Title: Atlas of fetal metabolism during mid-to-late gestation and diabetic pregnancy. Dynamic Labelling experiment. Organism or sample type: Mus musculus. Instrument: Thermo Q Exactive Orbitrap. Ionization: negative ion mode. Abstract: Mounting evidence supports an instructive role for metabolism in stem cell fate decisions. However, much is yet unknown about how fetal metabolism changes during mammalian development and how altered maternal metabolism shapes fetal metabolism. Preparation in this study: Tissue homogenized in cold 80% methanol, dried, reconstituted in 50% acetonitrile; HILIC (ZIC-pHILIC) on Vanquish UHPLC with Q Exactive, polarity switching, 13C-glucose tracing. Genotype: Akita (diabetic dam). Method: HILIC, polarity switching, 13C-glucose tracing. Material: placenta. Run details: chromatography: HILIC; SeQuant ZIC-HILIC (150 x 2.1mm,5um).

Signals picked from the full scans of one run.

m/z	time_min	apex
111.0185	8.00	4.4e5
563.0661	8.00	4.0e5
494.0452	8.00	3.9e5
145.0128	8.00	2.4e5
650.0358	8.00	2.3e5
606.0720	8.06	1.5e7
78.9576	8.06	1.5e6
612.0919	8.06	3.5e5
243.0265	8.06	3.1e5
233.0767	8.06	2.9e5
140.0103	8.12	1.3e7
613.1375	8.12	2.2e6
168.9893	8.12	3.3e5
94.9792	8.17	2.7e6
482.1261	8.17	4.3e5
448.0024	8.17	2.8e5
295.9654	8.17	2.7e5
217.9879	8.17	2.6e5
219.0611	8.17	2.4e5
426.0207	8.23	8.0e6
303.0118	8.23	7.9e5
281.0300	8.23	7.7e5
134.0457	8.23	7.4e5
346.0544	8.23	4.7e5
161.9923	8.23	4.3e5
203.0661	8.23	2.3e5
78.9576	8.28	6.4e6
333.0581	8.28	4.1e6
141.0137	8.28	4.2e5
291.0826	8.28	3.8e5
219.9769	8.28	2.9e5
246.9908	8.28	2.4e5
133.0128	8.33	6.2e6
229.0107	8.33	2.1e6
237.9876	8.33	9.2e5
259.9697	8.33	6.4e5
122.9054	8.33	5.1e5
96.9682	8.39	8.7e6
322.0433	8.39	4.4e5
347.0384	8.39	3.6e5
133.0127	8.44	2.7e7
115.0022	8.44	6.5e6
136.0228	8.44	6.1e5
275.0208	8.44	3.2e5
259.0215	8.49	2.5e6
230.9958	8.49	1.9e6
274.1400	8.49	1.1e6
194.9452	8.49	9.9e5
176.9346	8.49	9.1e5
216.9273	8.49	4.9e5
262.0316	8.49	3.6e5
314.9044	8.49	3.0e5
118.9501	8.49	2.4e5
236.9015	8.49	2.3e5
254.9123	8.49	2.2e5
207.0134	8.55	7.8e5
560.1380	8.55	5.9e5
445.0514	8.60	2.4e6
96.9682	8.66	6.5e6
482.1003	8.72	1.1e6
629.1326	8.72	7.1e5
236.9869	8.72	3.8e5
314.9642	8.72	2.3e5
289.0321	8.77	1.4e6
174.9456	8.77	3.2e5
359.1183	8.77	3.1e5
135.0284	8.83	7.9e6
179.0548	8.83	6.2e6
230.9958	8.83	1.5e6
241.0109	8.83	1.2e6
161.0442	8.83	1.1e6
283.0290	8.83	3.1e5
361.0058	8.83	3.0e5
341.1076	8.89	4.2e5
503.1600	8.89	3.5e5
289.1145	8.89	2.4e5
565.0456	8.94	3.9e6
94.9792	8.94	2.7e6
568.0555	8.94	4.9e5
571.0657	8.94	4.4e5
282.0195	8.94	4.1e5
216.9801	8.94	3.9e5
587.0276	8.94	2.8e5
425.0793	9.00	4.8e6
447.0611	9.00	3.8e5
362.0496	9.11	2.2e6
254.9808	9.17	3.3e6
241.0585	9.17	3.0e5
175.0234	9.17	2.6e5
259.0216	9.23	3.7e6
265.0418	9.23	2.9e5
505.9864	9.29	1.0e7
426.0208	9.29	2.2e6
402.9935	9.29	1.3e6
527.9683	9.29	9.0e5
78.9577	9.29	8.3e5
275.0876	9.29	3.5e5
549.9504	9.29	3.5e5
170.9955	9.29	2.8e5
94.9792	9.34	2.7e6
